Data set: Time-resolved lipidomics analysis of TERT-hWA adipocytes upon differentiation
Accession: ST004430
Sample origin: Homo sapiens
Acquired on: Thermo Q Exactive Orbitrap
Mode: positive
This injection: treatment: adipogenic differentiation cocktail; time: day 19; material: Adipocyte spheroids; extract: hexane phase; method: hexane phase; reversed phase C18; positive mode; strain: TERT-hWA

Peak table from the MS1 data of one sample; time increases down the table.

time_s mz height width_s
805 455.3138 4.5e4 172
805 820.7780 3.5e4 21
805 482.2879 3.3e4 27
808 813.6584 1.5e5 24
808 529.4622 8.0e4 13
808 809.7070 7.2e4 16
808 271.0330 5.9e4 48
808 269.0745 5.0e4 51
808 787.6425 4.3e4 11
808 303.2896 3.7e4 104
813 607.4704 1.6e5 13
813 289.1413 3.7e4 80
816 385.2351 4.0e4 75
816 502.5198 3.6e4 13
816 284.1859 3.6e4 16
816 582.8628 3.4e4 16
818 726.2868 1.4e5 13
818 811.6417 6.0e4 54
818 352.1029 4.1e4 172
818 476.9054 3.9e4 29
821 672.7776 4.7e4 80
821 257.0997 4.0e4 16
821 324.2373 4.0e4 24
821 283.1512 3.8e4 43
821 317.3053 3.7e4 16
824 342.3004 4.0e4 56
824 285.2426 3.8e4 59
824 316.2121 3.3e4 13
826 711.5523 1.2e5 21
826 730.5992 9.7e4 13
829 797.6281 5.4e4 13
829 764.6761 5.1e4 16
829 434.7807 4.6e4 236
829 284.9935 4.3e4 59
832 706.5989 1.9e5 48
832 462.1471 5.1e4 172
832 263.0818 4.1e4 602
834 771.6109 1.8e5 24
834 786.5735 1.1e5 11
834 806.6863 6.0e4 37
